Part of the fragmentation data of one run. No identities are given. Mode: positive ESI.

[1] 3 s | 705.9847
644.016[100]  705.993[43]  602.021[24]  622.024[18]  645.015[17]  646.028[6]  82.945[5]  302.137[5]  603.986[5]

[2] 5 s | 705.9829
644.009[100]  645.005[23]  705.983[22]  602.019[17]  685.964[11]  602.055[8]  677.985[8]  520.008[7]  274.895[5]  189.050[5]  331.119[5]  622.041[5]  407.171[5]  517.864[5]

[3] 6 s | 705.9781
644.009[100]  645.016[20]  705.976[13]  622.048[8]  602.039[5]  489.880[5]  472.834[5]  164.911[4]  451.996[4]  471.216[4]  518.001[4]

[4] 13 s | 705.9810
191.077[100]  527.252[40]  505.260[33]  673.344[30]  359.165[25]  521.232[20]  528.262[15]  689.326[15]  506.257[14]  674.344[12]  169.096[11]  573.244[11]  337.175[10]  360.166[9]

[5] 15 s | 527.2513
191.075[100]  164.027[76]  177.022[44]  244.869[25]  257.948[17]  246.867[15]  180.004[15]  214.006[14]  198.857[13]  150.011[11]  120.006[10]  192.082[9]  300.974[9]  235.064[9]

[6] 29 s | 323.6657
244.165[100]  155.080[43]  147.112[40]  127.085[32]  129.101[25]  130.084[25]  175.090[23]  226.154[22]  104.051[19]  102.053[18]  84.043[15]  173.091[14]  245.168[14]  315.204[13]

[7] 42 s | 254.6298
110.069[100]  195.113[14]  227.114[13]  84.044[11]  83.059[8]  167.117[8]  111.070[7]  95.057[6]  134.070[6]  166.056[6]  86.094[6]  245.135[6]  125.070[5]  196.116[5]

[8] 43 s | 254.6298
110.070[100]  84.043[13]  195.112[13]  93.041[7]  209.107[5]  122.069[5]  227.111[5]  86.094[5]  95.062[5]  178.139[4]  251.150[4]  111.066[4]  196.119[4]  108.056[3]

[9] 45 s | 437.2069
203.102[100]  156.076[86]  136.075[56]  110.070[50]  207.113[21]  204.106[9]  157.079[7]  137.077[5]  391.210[5]  86.095[4]  419.206[3]  111.074[3]  269.160[3]  208.115[2]

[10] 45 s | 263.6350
110.070[100]  227.115[19]  111.073[10]  84.042[10]  143.118[6]  93.045[6]  156.075[5]  86.094[4]  209.107[4]  228.115[4]  181.109[3]  178.133[3]  223.156[3]  244.165[3]

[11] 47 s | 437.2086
203.102[100]  156.075[81]  110.069[67]  136.075[62]  207.113[22]  130.086[11]  185.093[9]  175.109[7]  269.161[6]  187.146[6]  86.094[5]  204.105[5]  391.215[5]  102.054[5]

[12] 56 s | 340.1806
110.070[100]  266.125[44]  155.092[43]  288.111[40]  323.146[31]  249.098[30]  305.135[29]  130.048[14]  244.129[12]  221.103[11]  287.126[11]  147.075[10]  248.115[10]  176.081[8]

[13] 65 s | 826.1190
622.028[100]  188.070[35]  623.032[14]  205.096[11]  189.073[5]  146.059[3]

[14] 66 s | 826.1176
622.028[100]  188.070[36]  623.035[13]  205.098[9]  189.074[4]  146.058[2]

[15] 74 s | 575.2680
244.093[100]  373.136[55]  133.060[41]  356.110[19]  216.097[18]  215.139[16]  197.129[13]  245.094[12]  198.086[10]  129.064[10]  374.138[9]  241.083[8]  486.219[8]  345.140[8]

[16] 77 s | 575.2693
244.093[100]  373.136[63]  133.060[47]  215.140[23]  428.216[23]  217.134[17]  243.136[15]  356.108[15]  216.098[15]  245.094[14]  197.128[10]  331.163[10]  198.086[9]  486.219[9]

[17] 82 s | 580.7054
201.122[100]  130.048[20]  147.075[16]  202.126[15]  262.104[15]  245.076[13]  229.115[12]  156.099[10]  254.114[10]  227.064[9]  199.072[9]  264.100[8]  282.107[7]  185.055[7]

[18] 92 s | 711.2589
413.203[100]  296.124[73]  344.181[56]  227.102[39]  595.276[34]  478.191[31]  321.155[29]  349.152[29]  613.285[29]  414.205[24]  167.081[23]  596.273[16]  711.257[16]  199.106[14]

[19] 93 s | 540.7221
201.122[100]  130.049[25]  229.120[22]  185.055[17]  262.103[17]  199.071[17]  147.075[17]  245.076[16]  217.082[13]  227.066[12]  256.093[12]  156.103[10]  202.124[9]  346.124[8]

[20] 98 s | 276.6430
110.069[100]  139.085[11]  185.089[11]  169.131[11]  227.112[10]  167.082[9]  93.044[9]  111.073[8]  223.155[6]  101.069[6]  136.085[5]  128.068[5]  156.070[5]  82.063[5]

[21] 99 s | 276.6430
110.068[100]  227.115[14]  169.132[14]  167.079[9]  111.071[8]  83.059[8]  185.093[7]  154.099[6]  93.041[6]  155.089[6]  223.155[6]  84.042[5]  139.086[5]  128.069[5]

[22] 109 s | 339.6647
235.082[100]  304.104[56]  217.072[22]  322.114[21]  190.061[18]  236.085[14]  294.118[13]  189.076[11]  110.071[11]  193.072[9]  165.075[8]  305.102[7]  259.086[7]  218.055[6]

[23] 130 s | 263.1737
244.166[100]  130.086[67]  147.112[54]  86.094[45]  129.102[33]  157.132[33]  120.079[22]  226.157[19]  84.077[14]  98.059[12]  245.167[12]  158.135[12]  110.072[9]  116.069[9]

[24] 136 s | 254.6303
110.071[100]  227.114[18]  93.043[14]  84.043[10]  111.073[10]  181.106[6]  141.065[5]  156.078[4]  209.097[4]  169.068[3]  223.163[3]  166.066[2]  235.118[2]  137.099[2]

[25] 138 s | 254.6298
110.069[100]  93.044[12]  227.112[11]  111.071[7]  209.103[7]  86.094[7]  143.116[5]  245.138[5]  110.111[4]  83.058[4]  228.116[4]  195.115[3]  234.118[3]  120.081[3]

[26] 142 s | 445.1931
130.048[100]  147.076[34]  183.149[34]  102.053[27]  84.044[26]  241.081[25]  142.085[22]  316.187[15]  211.145[13]  258.107[12]  201.104[9]  229.097[9]  195.074[9]  223.072[8]

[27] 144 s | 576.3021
314.171[100]  217.118[78]  363.178[38]  266.125[37]  235.119[33]  315.169[18]  110.070[15]  500.237[15]  573.315[14]  155.092[14]  249.099[11]  259.135[11]  419.721[10]  218.122[8]

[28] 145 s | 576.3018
314.171[100]  217.118[86]  266.124[39]  363.178[37]  235.118[35]  315.171[19]  110.070[18]  155.091[16]  500.236[14]  259.135[14]  573.314[12]  419.720[11]  249.098[11]  218.121[9]

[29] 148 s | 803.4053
314.171[100]  576.302[80]  576.804[46]  217.118[28]  215.138[20]  419.718[18]  577.304[18]  315.173[16]  363.178[15]  266.124[14]  628.296[11]  573.312[8]  420.221[8]  500.235[6]

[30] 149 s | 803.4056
314.171[100]  576.302[68]  576.805[47]  215.138[24]  217.117[24]  419.722[19]  315.174[19]  577.304[16]  363.179[13]  266.125[13]  628.295[12]  573.315[8]  420.223[7]  468.247[7]

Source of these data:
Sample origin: Staphylococcus aureus
Instrument: impact
Run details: method: positive polarity, MS2; medium: CA-MHB; time: 0.75 h; strain: D712
Data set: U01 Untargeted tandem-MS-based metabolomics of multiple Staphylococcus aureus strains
